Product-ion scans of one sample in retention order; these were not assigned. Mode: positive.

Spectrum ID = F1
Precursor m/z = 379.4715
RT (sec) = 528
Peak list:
• 113.0567 | 42
• 113.0926 | 48
• 131.0833 | 41
• 133.1047 | 46
• 156.1402 | 44
• 157.0989 | 100
• 157.1463 | 52
• 185.1309 | 44
• 187.0591 | 44
• 226.9527 | 44
• 247.2287 | 44
• 271.7394 | 44
• 277.1780 | 43
• 295.2380 | 76
• 298.9586 | 49
• 302.2114 | 48
• 334.3643 | 43
• 345.3160 | 43
• 360.2370 | 44
• 361.3405 | 50
• 377.1998 | 46
• 377.2819 | 76
$$$$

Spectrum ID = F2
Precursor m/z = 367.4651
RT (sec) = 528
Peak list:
• 133.1024 | 38
• 179.1789 | 46
• 257.2413 | 42
• 299.1891 | 42
• 301.2081 | 50
• 319.2586 | 49
• 323.0595 | 47
• 325.1370 | 39
• 333.2483 | 45
• 365.1086 | 52
• 365.1553 | 38
• 365.1948 | 30
• 365.2983 | 100
$$$$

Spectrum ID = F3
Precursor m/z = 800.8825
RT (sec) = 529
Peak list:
• 131.0445 | 16
• 182.1070 | 16
• 232.1153 | 19
• 258.1548 | 18
• 259.9417 | 18
• 339.1637 | 100
• 340.1733 | 19
• 346.2330 | 23
• 364.2461 | 97
• 365.2589 | 17
• 367.2860 | 17
• 370.2716 | 18
• 431.2238 | 18
• 452.2781 | 20
• 459.2265 | 91
• 460.2249 | 27
• 477.2366 | 29
• 525.2794 | 17
• 613.3563 | 38
• 614.3659 | 25
• 641.3623 | 18
• 762.9012 | 19
$$$$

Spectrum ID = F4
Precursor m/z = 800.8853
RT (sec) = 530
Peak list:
• 251.1621 | 16
• 339.1675 | 100
• 340.1686 | 19
• 364.2461 | 73
• 365.2461 | 21
• 452.2816 | 23
• 453.2809 | 22
• 459.2245 | 94
• 460.2288 | 31
• 477.2362 | 23
• 613.3609 | 46
• 614.3655 | 15
$$$$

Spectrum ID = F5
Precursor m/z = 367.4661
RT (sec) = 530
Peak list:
• 301.2100 | 27
• 307.3172 | 20
• 310.3063 | 100
• 311.3127 | 46
• 322.2625 | 24
• 328.3173 | 37
• 347.2190 | 21
• 350.4073 | 26
• 365.1362 | 45
• 365.1729 | 25
• 365.2966 | 46
$$$$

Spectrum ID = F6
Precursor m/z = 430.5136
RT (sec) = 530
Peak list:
• 132.0455 | 11
• 133.0588 | 3
• 150.0592 | 6
• 152.0576 | 3
• 174.0564 | 8
• 192.0661 | 17
• 226.9472 | 4
• 239.2319 | 4
• 301.1953 | 4
• 328.2663 | 32
• 329.2708 | 18
• 330.2546 | 6
• 346.2761 | 5
• 347.2760 | 4
• 356.7148 | 3
• 370.2766 | 100
• 371.2798 | 28
• 372.2822 | 7
• 373.2816 | 4
• 388.2864 | 51
• 389.2917 | 14
• 412.3496 | 4
$$$$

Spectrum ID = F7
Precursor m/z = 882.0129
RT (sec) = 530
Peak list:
• 370.2767 | 3
• 392.2570 | 15
• 393.2595 | 3
• 452.2804 | 100
• 453.2835 | 21
• 454.2814 | 8
$$$$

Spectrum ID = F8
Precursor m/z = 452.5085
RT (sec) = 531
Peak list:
• 328.2666 | 21
• 370.2777 | 15
• 392.2596 | 100
• 393.2623 | 19
• 394.2560 | 9
$$$$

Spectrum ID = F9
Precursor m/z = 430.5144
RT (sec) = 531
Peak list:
• 132.0474 | 4
• 150.0571 | 9
• 174.0578 | 4
• 192.0679 | 15
• 328.2653 | 39
• 329.2704 | 7
• 330.2711 | 2
• 346.2769 | 3
• 370.2780 | 100
• 371.2807 | 23
• 372.2761 | 9
• 388.2875 | 39
• 389.2916 | 11
• 390.2887 | 4
$$$$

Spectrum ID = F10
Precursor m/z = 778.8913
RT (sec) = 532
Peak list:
• 140.1053 | 5
• 160.1316 | 15
• 264.2310 | 100
• 265.2371 | 26
• 292.2267 | 26
• 293.2294 | 10
• 296.2588 | 14
• 324.2555 | 10
• 348.2845 | 9
• 440.2805 | 8
• 452.2846 | 10
• 453.2747 | 6
• 559.3521 | 19
• 560.3500 | 10
• 591.3792 | 17
• 592.3865 | 10
• 619.3718 | 52
• 620.3730 | 23
• 621.3771 | 9
• 746.4747 | 34
• 747.4778 | 17
• 748.4771 | 12
$$$$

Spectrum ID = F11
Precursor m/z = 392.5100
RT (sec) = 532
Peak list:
• 144.9541 | 38
• 213.0443 | 42
• 224.1402 | 36
• 279.1858 | 30
• 304.2279 | 30
• 308.1586 | 31
• 310.3087 | 91
• 311.3135 | 72
• 330.2732 | 27
• 335.2905 | 100
• 336.2921 | 25
• 368.9024 | 34
• 370.2832 | 33
• 371.2793 | 27
• 390.2650 | 53
• 390.7802 | 71
$$$$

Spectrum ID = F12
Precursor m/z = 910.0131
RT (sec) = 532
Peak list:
• 205.1255 | 47
• 221.0737 | 34
• 281.1907 | 35
• 327.9415 | 39
• 361.0609 | 40
• 452.2806 | 83
• 455.3833 | 38
• 478.3617 | 42
• 480.1414 | 42
• 481.2120 | 34
• 483.2962 | 33
• 522.6063 | 41
• 553.2675 | 33
• 567.2608 | 35
• 600.3591 | 41
• 638.3127 | 33
• 674.4086 | 36
• 710.4290 | 100
• 711.4346 | 62
• 801.4944 | 33
• 889.0373 | 33
• 907.9545 | 34
$$$$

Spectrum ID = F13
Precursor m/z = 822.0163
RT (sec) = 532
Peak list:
• 219.9067 | 5
• 257.2510 | 4
• 264.2341 | 8
• 279.1970 | 5
• 370.1952 | 4
• 374.8417 | 5
• 391.2707 | 4
• 392.2581 | 13
• 392.3126 | 40
• 393.3136 | 11
• 452.2801 | 100
• 452.5177 | 4
• 453.2803 | 40
• 454.2769 | 13
• 455.2742 | 4
• 473.3253 | 4
• 508.3546 | 4
• 514.2410 | 4
• 542.1899 | 4
• 724.3771 | 4
• 778.4845 | 5
• 817.5243 | 4
$$$$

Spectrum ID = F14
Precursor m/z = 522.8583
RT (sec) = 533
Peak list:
• 151.1487 | 30
• 184.0614 | 39
• 242.9265 | 36
• 262.0340 | 30
• 270.1901 | 28
• 270.3245 | 51
• 327.2173 | 34
• 334.1240 | 28
• 387.0657 | 30
• 388.8527 | 32
• 389.3355 | 28
• 393.1607 | 35
• 423.2360 | 33
• 452.2818 | 100
• 452.3516 | 30
• 453.2770 | 44
• 454.2838 | 60
• 469.2086 | 37
• 504.3158 | 29
• 520.3423 | 28
• 521.3042 | 35
• 521.3415 | 32
$$$$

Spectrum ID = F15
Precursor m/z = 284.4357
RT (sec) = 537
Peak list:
• 93.0658 | 51
• 100.0773 | 47
• 102.0914 | 59
• 105.0753 | 41
• 107.0485 | 48
• 107.0835 | 51
• 109.0983 | 68
• 111.1151 | 47
• 121.1013 | 41
• 139.1094 | 100
• 153.1300 | 55
• 164.0783 | 51
• 164.9664 | 41
• 192.9122 | 42
• 201.0799 | 49
• 209.1494 | 50
• 210.1923 | 45
• 228.2226 | 47
• 242.0696 | 52
• 247.1665 | 47
• 265.1786 | 43
• 282.2771 | 84
$$$$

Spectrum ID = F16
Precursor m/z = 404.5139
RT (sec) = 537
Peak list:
• 127.1479 | 43
• 150.0936 | 55
• 166.1158 | 36
• 178.1293 | 33
• 185.8863 | 35
• 194.0995 | 40
• 256.2607 | 36
• 265.9697 | 45
• 272.0065 | 36
• 284.2665 | 33
• 289.2089 | 35
• 306.2803 | 46
• 327.2227 | 46
• 361.2440 | 42
• 363.1828 | 33
• 372.2055 | 34
• 388.3213 | 100
• 389.3270 | 38
• 394.7900 | 40
• 395.7117 | 33
• 402.0616 | 34
• 402.7681 | 53
$$$$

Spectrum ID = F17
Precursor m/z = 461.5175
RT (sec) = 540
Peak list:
• 107.0844 | 28
• 139.0746 | 24
• 153.0511 | 93
• 161.0947 | 24
• 168.0674 | 100
• 173.0984 | 27
• 177.0873 | 36
• 177.9618 | 24
• 207.1484 | 26
• 207.1799 | 25
• 231.1411 | 30
• 327.6687 | 25
• 332.2405 | 36
• 350.3192 | 26
• 371.1770 | 25
• 381.3074 | 23
• 393.2100 | 38
• 439.7732 | 27
• 445.3672 | 62
• 446.3673 | 37
• 446.4281 | 30
• 459.3419 | 53
$$$$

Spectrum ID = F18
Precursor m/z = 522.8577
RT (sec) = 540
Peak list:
• 128.9512 | 80
• 130.1560 | 74
• 145.9744 | 76
• 154.0940 | 88
• 173.0775 | 61
• 189.0488 | 64
• 203.1502 | 67
• 211.0901 | 61
• 248.1119 | 55
• 271.3240 | 100
• 320.8686 | 77
• 343.1651 | 59
• 355.3158 | 59
• 361.2780 | 59
• 368.4222 | 58
• 449.1648 | 73
• 454.4045 | 70
• 483.3351 | 65
• 497.3584 | 61
• 506.1963 | 62
• 507.2532 | 62
• 508.0602 | 65
$$$$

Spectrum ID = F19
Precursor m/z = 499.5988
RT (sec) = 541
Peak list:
• 125.0943 | 29
• 135.0935 | 27
• 163.1466 | 26
• 168.0674 | 26
• 171.0965 | 29
• 192.0699 | 30
• 204.0899 | 28
• 210.1055 | 29
• 226.9492 | 100
• 229.1279 | 34
• 241.0518 | 29
• 245.1406 | 34
• 313.2763 | 47
• 314.2699 | 39
• 317.1196 | 33
• 350.9115 | 27
• 423.2132 | 31
• 446.3524 | 27
• 459.0093 | 37
• 464.3103 | 43
• 496.2497 | 31
• 496.8077 | 34
$$$$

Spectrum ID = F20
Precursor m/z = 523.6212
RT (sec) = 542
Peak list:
• 123.1150 | 91
• 175.1489 | 68
• 184.8918 | 66
• 239.2574 | 58
• 270.3024 | 71
• 305.2396 | 58
• 313.2780 | 83
• 320.8650 | 62
• 329.2083 | 63
• 338.2111 | 57
• 353.3009 | 65
• 414.9409 | 100
• 439.2559 | 66
• 441.1678 | 58
• 454.2645 | 58
• 467.1571 | 86
• 475.9970 | 75
• 482.2990 | 60
• 520.3180 | 74
• 521.3323 | 80
• 521.6440 | 89
• 521.8122 | 57
$$$$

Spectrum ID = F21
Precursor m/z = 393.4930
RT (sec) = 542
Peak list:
• 115.0501 | 98
• 146.1066 | 79
• 171.1303 | 81
• 215.1740 | 71
• 245.0657 | 73
• 273.1821 | 77
• 280.1949 | 73
• 324.1630 | 98
• 331.1932 | 77
• 349.2066 | 81
• 351.2508 | 75
• 391.1096 | 100
• 391.2511 | 79
• 391.2867 | 85
• 391.3325 | 94
$$$$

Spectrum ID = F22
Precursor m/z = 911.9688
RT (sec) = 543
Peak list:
• 152.0680 | 17
• 183.0970 | 18
• 270.9701 | 18
• 288.9174 | 18
• 299.1935 | 17
• 329.8404 | 17
• 333.2022 | 18
• 341.0270 | 19
• 351.0755 | 18
• 383.1082 | 19
• 434.1488 | 26
• 439.3893 | 24
• 444.3159 | 19
• 539.2968 | 25
• 558.3538 | 23
• 596.8171 | 18
• 599.2937 | 22
• 601.2728 | 17
• 637.1639 | 17
• 784.4149 | 100
• 785.4268 | 55
• 819.2358 | 20
$$$$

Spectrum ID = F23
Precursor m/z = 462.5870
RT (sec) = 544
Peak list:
• 137.0588 | 47
• 163.1187 | 62
• 169.0725 | 56
• 177.0952 | 49
• 193.0860 | 44
• 207.1369 | 89
• 208.0284 | 53
• 242.2859 | 82
• 249.1283 | 49
• 256.9550 | 46
• 314.2103 | 52
• 362.7008 | 52
• 399.3659 | 48
• 399.8538 | 51
• 415.2043 | 77
• 417.3628 | 52
• 420.2100 | 53
• 427.3543 | 100
• 445.3701 | 74
• 452.3074 | 46
• 460.7672 | 49
• 460.8099 | 68
$$$$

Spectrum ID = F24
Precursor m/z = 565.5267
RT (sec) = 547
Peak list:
• 123.1148 | 33
• 165.0529 | 35
• 171.0988 | 34
• 203.0535 | 33
• 226.9483 | 100
• 242.0410 | 34
• 251.0883 | 34
• 294.9459 | 95
• 362.9248 | 97
• 399.3164 | 57
• 430.9120 | 43
• 452.2199 | 34
• 463.1754 | 43
• 493.2508 | 43
• 494.2653 | 42
• 495.2212 | 43
• 498.8896 | 45
• 503.2378 | 98
• 504.2457 | 79
• 521.2501 | 74
• 562.3874 | 49
• 563.3068 | 50
$$$$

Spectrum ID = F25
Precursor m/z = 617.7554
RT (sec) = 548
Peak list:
• 163.1108 | 27
• 173.0746 | 33
• 177.0947 | 30
• 207.1080 | 57
• 227.1261 | 26
• 247.1691 | 28
• 263.1631 | 32
• 279.1900 | 100
• 280.2058 | 27
• 313.1809 | 28
• 339.2945 | 35
• 354.3184 | 26
• 361.2379 | 33
• 362.2346 | 27
• 374.2724 | 60
• 382.4576 | 39
• 441.3719 | 36
• 485.3728 | 46
• 495.2301 | 27
• 507.2973 | 30
• 581.3876 | 28
• 615.4789 | 31
$$$$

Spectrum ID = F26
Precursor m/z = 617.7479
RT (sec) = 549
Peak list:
• 133.0863 | 10
• 173.0769 | 11
• 182.9591 | 11
• 191.1026 | 9
• 193.1323 | 14
• 194.1290 | 11
• 279.1934 | 31
• 280.1962 | 25
• 289.1770 | 10
• 297.1518 | 10
• 299.2029 | 10
• 361.2359 | 100
• 362.2398 | 18
• 362.9269 | 11
• 363.2372 | 19
• 431.8797 | 10
• 449.8339 | 14
• 481.1837 | 11
• 485.3560 | 15
• 486.3484 | 16
• 615.4236 | 12
• 615.5703 | 18
$$$$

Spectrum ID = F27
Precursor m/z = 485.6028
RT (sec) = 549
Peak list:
• 123.1101 | 47
• 129.9830 | 62
• 144.9947 | 49
• 171.0966 | 63
• 240.2793 | 58
• 259.9095 | 47
• 274.0928 | 48
• 293.1661 | 49
• 308.3261 | 55
• 311.2010 | 64
• 317.2106 | 52
• 318.1539 | 51
• 324.3302 | 49
• 353.0566 | 56
• 353.2954 | 51
• 437.2537 | 78
• 438.2624 | 100
• 462.5183 | 56
• 464.4158 | 48
• 482.3016 | 71
• 482.5282 | 93
• 483.3621 | 91
$$$$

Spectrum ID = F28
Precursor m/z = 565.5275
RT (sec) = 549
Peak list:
• 135.0075 | 28
• 158.9626 | 27
• 170.9059 | 26
• 226.9507 | 44
• 230.0345 | 28
• 238.1622 | 29
• 315.1975 | 29
• 317.2035 | 33
• 339.7264 | 27
• 413.1904 | 26
• 420.2297 | 35
• 452.2186 | 55
• 464.2335 | 27
• 492.2233 | 43
• 495.4327 | 34
• 503.2465 | 100
• 504.2462 | 38
• 505.2101 | 32
• 521.2534 | 40
• 524.3299 | 51
• 537.2547 | 46
• 563.3691 | 32
$$$$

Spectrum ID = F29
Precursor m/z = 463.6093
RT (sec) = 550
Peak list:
• 109.1040 | 11
• 139.0765 | 15
• 140.0692 | 17
• 149.0605 | 16
• 167.0713 | 19
• 168.0654 | 44
• 177.0882 | 36
• 178.0955 | 23
• 186.1451 | 11
• 232.1820 | 11
• 234.2360 | 10
• 305.2733 | 12
• 329.2505 | 12
• 343.3408 | 16
• 389.3082 | 12
• 399.3620 | 18
• 400.3659 | 14
• 417.3705 | 13
• 427.3582 | 34
• 428.3599 | 20
• 445.3657 | 100
• 446.3699 | 35
$$$$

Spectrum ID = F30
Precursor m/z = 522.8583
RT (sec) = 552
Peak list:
• 178.1575 | 63
• 184.8883 | 87
• 193.0852 | 83
• 198.9600 | 62
• 223.0213 | 67
• 270.3161 | 62
• 271.3203 | 59
• 310.2224 | 71
• 315.2150 | 73
• 321.1739 | 67
• 341.2351 | 78
• 345.8078 | 67
• 448.7034 | 89
• 450.8047 | 62
• 461.0217 | 100
• 462.3213 | 79
• 464.2741 | 78
• 480.3438 | 76
• 505.1919 | 70
• 520.4747 | 75
• 521.1784 | 62
• 521.3168 | 65
$$$$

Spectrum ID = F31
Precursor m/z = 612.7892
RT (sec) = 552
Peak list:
• 147.1187 | 17
• 189.1640 | 16
• 199.1345 | 18
• 243.1064 | 18
• 257.1878 | 19
• 257.2188 | 16
• 260.1918 | 16
• 275.2001 | 59
• 279.1956 | 33
• 283.2661 | 18
• 287.1908 | 18
• 293.2090 | 22
• 303.2304 | 24
• 307.1567 | 17
• 321.2403 | 75
• 322.2391 | 20
• 343.2264 | 26
• 361.2331 | 100
• 377.3085 | 30
• 490.2889 | 21
• 541.2924 | 21
• 543.2899 | 21
$$$$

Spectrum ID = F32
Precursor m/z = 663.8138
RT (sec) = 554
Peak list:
• 217.1122 | 28
• 226.9540 | 26
• 227.0533 | 29
• 228.9611 | 25
• 261.2002 | 26
• 277.2127 | 31
• 313.2727 | 48
• 351.2153 | 100
• 352.2203 | 42
• 388.8562 | 28
• 405.2688 | 30
• 525.3163 | 30
• 527.7941 | 26
• 527.8809 | 29
• 587.1613 | 26
• 593.4086 | 33
• 617.4081 | 40
• 633.2694 | 30
• 659.4267 | 35
• 660.4713 | 39
• 661.4269 | 57
• 661.4781 | 57
$$$$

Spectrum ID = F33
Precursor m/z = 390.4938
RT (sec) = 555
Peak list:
• 123.1099 | 53
• 145.1047 | 76
• 149.0217 | 64
• 167.0340 | 59
• 169.1260 | 63
• 189.0806 | 57
• 201.0786 | 61
• 213.0824 | 100
• 223.0716 | 56
• 331.3182 | 59
• 332.2859 | 59
• 349.2903 | 51
• 357.2781 | 50
• 360.2477 | 53
• 372.2303 | 50
• 388.1033 | 53
• 388.2169 | 71
• 388.3542 | 73
$$$$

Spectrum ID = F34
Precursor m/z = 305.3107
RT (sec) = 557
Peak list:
• 45.9190 | 61
• 76.9340 | 57
• 121.0964 | 61
• 133.9671 | 57
• 149.0283 | 59
• 199.8538 | 67
• 212.2330 | 75
• 243.1223 | 95
• 251.1606 | 66
• 261.1656 | 77
• 285.1114 | 74
• 288.0653 | 57
• 289.6986 | 100
• 302.1772 | 67
• 303.1155 | 66
• 303.1514 | 44
• 303.1895 | 72
$$$$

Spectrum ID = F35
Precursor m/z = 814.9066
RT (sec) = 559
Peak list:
• 241.0974 | 28
• 269.8862 | 28
• 315.1587 | 29
• 339.1647 | 62
• 361.2385 | 27
• 378.2613 | 66
• 392.2765 | 26
• 393.2849 | 30
• 419.0553 | 30
• 424.9039 | 25
• 432.2520 | 28
• 445.2419 | 30
• 453.2670 | 26
• 459.2256 | 100
• 507.3232 | 32
• 545.8977 | 25
• 546.8232 | 40
• 563.3182 | 29
• 615.3593 | 25
• 627.3755 | 50
• 747.4185 | 33
• 811.5159 | 27
$$$$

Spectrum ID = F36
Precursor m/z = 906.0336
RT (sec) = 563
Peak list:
• 226.9523 | 12
• 404.9926 | 7
• 430.9122 | 6
• 494.9273 | 5
• 498.8983 | 6
• 516.5011 | 5
• 567.2549 | 27
• 568.2582 | 9
• 571.2739 | 7
• 622.2860 | 6
• 623.2735 | 10
• 624.2852 | 10
• 626.2725 | 46
• 627.2786 | 100
• 627.4125 | 8
• 628.2863 | 37
• 634.8655 | 5
• 702.8594 | 14
• 770.8359 | 9
• 901.5867 | 6
• 902.5853 | 17
• 903.5572 | 9
$$$$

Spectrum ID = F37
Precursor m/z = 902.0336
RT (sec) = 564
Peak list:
• 204.0946 | 11
• 226.9488 | 37
• 332.9319 | 9
• 356.1246 | 12
• 402.2226 | 10
• 449.3692 | 10
• 466.5574 | 9
• 506.2654 | 10
• 561.2342 | 12
• 567.2569 | 43
• 568.2574 | 9
• 575.2631 | 9
• 595.2610 | 11
• 596.2748 | 14
• 622.2839 | 18
• 623.2825 | 32
• 624.2836 | 20
• 626.2712 | 43
• 627.2811 | 100
• 628.2849 | 35
• 723.5294 | 10
• 841.7363 | 10
$$$$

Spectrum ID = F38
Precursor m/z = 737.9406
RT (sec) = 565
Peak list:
• 154.1251 | 44
• 158.9618 | 50
• 216.1339 | 43
• 226.9474 | 100
• 226.9781 | 45
• 256.0326 | 39
• 260.1366 | 35
• 308.2100 | 38
• 315.1507 | 35
• 328.2791 | 43
• 337.1450 | 35
• 379.2718 | 36
• 410.0971 | 36
• 430.9174 | 40
• 445.3791 | 42
• 496.3130 | 35
• 561.7121 | 44
• 576.2056 | 37
• 610.9088 | 52
• 613.1138 | 45
• 630.3281 | 40
• 719.4833 | 37
$$$$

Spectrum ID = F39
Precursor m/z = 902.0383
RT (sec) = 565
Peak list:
• 211.1379 | 10
• 273.1837 | 11
• 362.9200 | 15
• 476.2284 | 10
• 491.2540 | 11
• 542.2715 | 12
• 562.2595 | 10
• 567.2573 | 51
• 568.2571 | 20
• 595.2518 | 18
• 596.2673 | 9
• 622.2713 | 13
• 623.2810 | 24
• 624.2876 | 16
• 626.2676 | 67
• 627.2801 | 100
• 628.2881 | 18
• 629.2795 | 14
• 708.4255 | 11
• 764.7466 | 12
• 770.8481 | 13
• 887.4808 | 10
$$$$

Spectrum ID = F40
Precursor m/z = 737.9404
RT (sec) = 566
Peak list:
• 120.9865 | 25
• 125.0624 | 24
• 179.0665 | 24
• 196.1073 | 24
• 349.3048 | 35
• 353.3074 | 34
• 379.3175 | 100
• 379.3881 | 26
• 380.3281 | 77
• 382.3052 | 25
• 385.2334 | 99
• 393.1836 | 29
• 418.1340 | 24
• 439.6869 | 29
• 528.7218 | 27
• 591.3851 | 29
• 609.6849 | 26
• 699.5884 | 24
• 729.3384 | 24
• 734.4015 | 26
• 735.4741 | 29
• 735.5558 | 29
$$$$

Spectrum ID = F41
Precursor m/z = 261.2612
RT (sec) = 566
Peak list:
• 185.2262 | 98
• 191.0086 | 98
• 202.9618 | 75
• 217.1413 | 100
• 257.1034 | 100
• 258.1029 | 69
• 259.1044 | 71
• 259.2805 | 75
$$$$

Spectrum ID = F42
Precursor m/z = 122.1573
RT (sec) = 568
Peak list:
• 93.0537 | 18
• 101.1192 | 15
• 105.9513 | 15
• 106.0622 | 100
• 107.0740 | 69
• 108.0724 | 14
• 120.0822 | 22
$$$$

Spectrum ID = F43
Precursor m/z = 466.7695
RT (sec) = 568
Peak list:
• 103.0510 | 29
• 180.9807 | 34
• 242.2825 | 55
• 243.9412 | 29
• 289.9449 | 32
• 295.1618 | 28
• 325.1435 | 41
• 340.3347 | 34
• 367.3249 | 38
• 390.1519 | 27
• 392.1982 | 28
• 398.8616 | 31
• 404.3021 | 42
• 416.3502 | 31
• 419.6859 | 28
• 429.0553 | 28
• 429.7686 | 36
• 442.8888 | 29
• 463.1552 | 28
• 463.7710 | 40
• 464.3320 | 100
• 465.1483 | 29
$$$$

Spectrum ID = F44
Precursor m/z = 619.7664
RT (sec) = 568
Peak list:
• 134.0910 | 34
• 174.0175 | 34
• 207.1157 | 34
• 224.1932 | 31
• 226.9516 | 36
• 257.2025 | 31
• 277.1013 | 36
• 279.1997 | 100
• 280.1983 | 42
• 289.1899 | 34
• 304.1717 | 33
• 323.2555 | 34
• 333.6727 | 33
• 363.2485 | 86
• 383.2502 | 34
• 476.2635 | 34
• 486.9127 | 31
• 516.3832 | 41
• 537.4365 | 34
• 616.3800 | 32
• 617.3480 | 61
• 617.4513 | 69
$$$$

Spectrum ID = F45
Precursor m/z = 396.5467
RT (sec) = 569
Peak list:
• 95.0827 | 25
• 102.0539 | 30
• 123.1143 | 19
• 146.0785 | 29
• 155.1793 | 17
• 156.1026 | 46
• 174.1113 | 63
• 197.1900 | 18
• 199.0776 | 18
• 262.9265 | 17
• 271.2078 | 37
• 275.2685 | 39
• 277.2845 | 56
• 293.2865 | 17
• 303.2640 | 32
• 327.2817 | 17
• 357.1351 | 20
• 377.6813 | 25
• 378.3335 | 100
• 379.3394 | 54
• 393.2072 | 61
• 394.2146 | 68
$$$$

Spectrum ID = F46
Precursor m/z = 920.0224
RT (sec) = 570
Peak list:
• 221.1470 | 43
• 226.9494 | 57
• 311.2881 | 40
• 362.9376 | 33
• 473.2364 | 39
• 515.2394 | 68
• 516.2434 | 47
• 522.5925 | 33
• 523.3693 | 34
• 525.3870 | 44
• 544.2474 | 33
• 547.2709 | 41
• 575.2130 | 32
• 575.2618 | 100
• 576.2661 | 74
• 590.1878 | 34
• 620.3231 | 33
• 645.2758 | 38
• 718.3047 | 34
• 719.3439 | 71
• 720.3491 | 34
• 853.8549 | 38
$$$$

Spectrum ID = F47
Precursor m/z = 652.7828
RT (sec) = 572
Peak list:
• 153.0869 | 41
• 172.1197 | 40
• 226.9506 | 64
• 228.9608 | 44
• 249.1538 | 44
• 279.1912 | 54
• 362.9200 | 87
• 396.2487 | 85
• 397.2623 | 59
• 425.1528 | 45
• 447.9074 | 40
• 474.9311 | 43
• 518.1250 | 43
• 547.3474 | 46
• 620.4131 | 89
• 620.9133 | 100
• 637.4865 | 50
• 649.2867 | 67
• 649.4564 | 85
• 650.3085 | 83
• 650.4206 | 64
• 651.2408 | 45
$$$$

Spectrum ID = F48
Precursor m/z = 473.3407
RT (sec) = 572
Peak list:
• 109.1058 | 10
• 116.0526 | 8
• 117.0524 | 10
• 172.1151 | 10
• 173.1157 | 14
• 184.8847 | 9
• 210.1128 | 10
• 221.1173 | 9
• 233.1130 | 9
• 245.0891 | 8
• 266.9322 | 9
• 319.1617 | 8
• 359.8736 | 8
• 395.3192 | 10
• 403.2362 | 11
• 415.2707 | 8
• 419.2251 | 8
• 434.4459 | 8
• 438.7946 | 9
• 441.2737 | 9
• 465.5472 | 8
• 471.1039 | 100
$$$$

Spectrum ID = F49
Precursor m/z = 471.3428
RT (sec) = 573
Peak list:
• 66.9214 | 8
• 116.0521 | 25
• 117.0528 | 13
• 128.1417 | 13
• 168.0696 | 7
• 172.1131 | 100
• 173.1185 | 12
• 265.1764 | 7
• 265.9599 | 17
• 286.0367 | 10
• 288.0325 | 9
• 295.6847 | 8
• 311.9024 | 7
• 466.2807 | 8
• 466.5428 | 8
• 467.5392 | 11
• 468.3774 | 11
• 468.4234 | 7
• 468.5468 | 8
• 469.2520 | 15
• 469.2876 | 27
• 469.5485 | 7
$$$$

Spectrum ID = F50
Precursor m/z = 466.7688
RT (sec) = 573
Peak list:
• 143.0792 | 65
• 165.1236 | 74
• 172.1191 | 74
• 184.9771 | 100
• 214.2513 | 78
• 250.0823 | 69
• 268.3024 | 78
• 308.8284 | 67
• 332.8079 | 91
• 335.2515 | 93
• 365.1199 | 79
• 370.8372 | 79
• 397.3367 | 71
• 401.3883 | 69
• 422.2408 | 76
• 427.2516 | 72
• 449.3388 | 67
• 450.3390 | 65
• 463.0048 | 69
• 463.7843 | 95
• 464.2729 | 91
• 465.2396 | 81
$$$$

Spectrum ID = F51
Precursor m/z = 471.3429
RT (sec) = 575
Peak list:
• 116.0517 | 38
• 128.1415 | 14
• 130.0691 | 13
• 155.1422 | 11
• 172.1148 | 100
• 173.1172 | 28
• 174.1042 | 13
• 208.0733 | 15
• 209.0876 | 18
• 265.9593 | 18
• 267.1569 | 12
• 268.0259 | 29
• 269.0171 | 12
• 271.0245 | 14
• 286.0337 | 18
• 288.0293 | 15
• 336.9314 | 17
• 402.9292 | 13
• 403.1729 | 12
• 468.5419 | 25
• 469.2936 | 25
• 469.3883 | 18
$$$$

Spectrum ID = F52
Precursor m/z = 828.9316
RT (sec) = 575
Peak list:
• 281.0467 | 14
• 323.1377 | 12
• 339.1663 | 95
• 340.1739 | 34
• 392.2774 | 84
• 393.2747 | 38
• 395.2857 | 17
• 401.2615 | 12
• 431.2259 | 12
• 459.1392 | 12
• 459.2260 | 100
• 460.2327 | 56
• 477.2337 | 13
• 641.3943 | 34
• 642.3890 | 39
• 643.3986 | 14
• 649.2712 | 14
• 697.4175 | 12
• 729.5620 | 21
• 730.5577 | 12
• 827.1078 | 12
• 827.3956 | 12
$$$$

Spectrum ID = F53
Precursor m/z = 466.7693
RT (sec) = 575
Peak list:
• 141.1251 | 86
• 155.1496 | 86
• 158.9645 | 88
• 162.0068 | 67
• 172.1095 | 74
• 200.0361 | 75
• 214.2516 | 74
• 218.1043 | 93
• 242.2832 | 60
• 243.9445 | 72
• 245.2358 | 89
• 261.0620 | 83
• 274.8472 | 77
• 397.2105 | 74
• 408.3228 | 63
• 422.3560 | 68
• 423.4117 | 75
• 430.7717 | 61
• 433.1867 | 67
• 441.3453 | 75
• 463.7802 | 93
• 464.2766 | 100
$$$$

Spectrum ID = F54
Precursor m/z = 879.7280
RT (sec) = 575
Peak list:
• 128.9550 | 5
• 172.1147 | 38
• 174.1121 | 8
• 179.1227 | 6
• 288.0355 | 6
• 325.2190 | 5
• 329.2392 | 5
• 471.1064 | 100
• 471.2112 | 6
• 472.1087 | 34
• 472.2256 | 6
• 473.1048 | 92
• 474.1074 | 25
• 475.0998 | 15
• 530.8566 | 5
• 538.9184 | 6
• 541.8415 | 6
• 556.4533 | 6
• 602.7344 | 6
• 809.4887 | 6
• 861.4186 | 6
• 877.5116 | 7
$$$$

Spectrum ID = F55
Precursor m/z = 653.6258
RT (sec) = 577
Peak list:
• 55.0551 | 65
• 136.0752 | 51
• 226.9520 | 53
• 270.2259 | 56
• 283.2425 | 46
• 311.3004 | 48
• 358.1212 | 46
• 421.2323 | 58
• 422.2425 | 65
• 472.2041 | 46
• 475.2614 | 48
• 488.2267 | 48
• 503.2483 | 63
• 503.3865 | 50
• 538.1520 | 48
• 549.2813 | 100
• 550.2868 | 65
• 566.3002 | 56
• 594.2739 | 53
• 617.4232 | 49
• 635.2845 | 59
• 636.2845 | 70
$$$$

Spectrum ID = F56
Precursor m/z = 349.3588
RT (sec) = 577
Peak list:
• 212.9809 | 88
• 284.9259 | 86
• 303.1872 | 100
• 307.2576 | 88
• 347.1770 | 95
$$$$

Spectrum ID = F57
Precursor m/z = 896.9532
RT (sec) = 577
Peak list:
• 132.0965 | 6
• 226.9498 | 10
• 243.9383 | 6
• 288.9229 | 7
• 383.8584 | 7
• 414.2592 | 8
• 415.2494 | 7
• 437.1671 | 6
• 459.2229 | 7
• 499.2161 | 6
• 514.2924 | 7
• 528.2332 | 6
• 558.8449 | 6
• 562.9963 | 6
• 622.2670 | 8
• 623.2889 | 19
• 641.3715 | 8
• 828.5159 | 100
• 829.5167 | 37
• 830.5189 | 8
• 831.5271 | 10
• 851.4995 | 7
$$$$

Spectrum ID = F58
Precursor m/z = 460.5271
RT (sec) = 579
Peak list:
• 131.0850 | 69
• 166.0862 | 73
• 179.1036 | 66
• 205.1215 | 85
• 207.1267 | 95
• 207.9551 | 92
• 226.9514 | 95
• 255.9431 | 83
• 270.9943 | 100
• 321.8470 | 90
• 329.2528 | 73
• 346.0397 | 83
• 376.3246 | 71
• 401.3163 | 78
• 415.2378 | 90
• 415.3270 | 73
• 416.3535 | 71
• 417.1374 | 76
• 449.8321 | 75
• 458.3795 | 68
• 458.4604 | 80
• 458.4945 | 92
$$$$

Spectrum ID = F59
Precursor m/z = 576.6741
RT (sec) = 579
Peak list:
• 123.0456 | 29
• 136.1120 | 26
• 166.0862 | 31
• 176.0862 | 26
• 241.1798 | 34
• 249.1579 | 34
• 264.1695 | 29
• 275.1237 | 29
• 302.0857 | 28
• 313.2700 | 28
• 333.1997 | 28
• 361.2346 | 94
• 362.2625 | 32
• 433.3347 | 33
• 543.3046 | 28
• 565.3900 | 28
• 568.2567 | 27
• 573.3544 | 27
• 573.4166 | 43
• 573.9020 | 40
• 574.4164 | 100
• 574.9232 | 43
$$$$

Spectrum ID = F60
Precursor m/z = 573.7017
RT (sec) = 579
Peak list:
• 173.0710 | 23
• 243.1552 | 31
• 303.2037 | 22
• 316.2285 | 25
• 336.2611 | 31
• 343.2326 | 24
• 361.2383 | 100
• 361.2780 | 23
• 362.2374 | 67
• 364.2116 | 28
• 371.8760 | 25
• 405.9211 | 23
• 420.8720 | 23
• 434.2961 | 41
• 505.3557 | 26
• 529.3115 | 27
• 540.3544 | 24
• 566.8821 | 25
• 569.3006 | 33
• 570.4072 | 28
• 571.3146 | 26
• 571.3943 | 32
$$$$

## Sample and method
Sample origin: Cyanobacteria
Mass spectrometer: maXis
Preparation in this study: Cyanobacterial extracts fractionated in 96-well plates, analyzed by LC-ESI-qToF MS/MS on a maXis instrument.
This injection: method: LC-ESI-qToF MS/MS, maXis
Project: Cyanobacteria
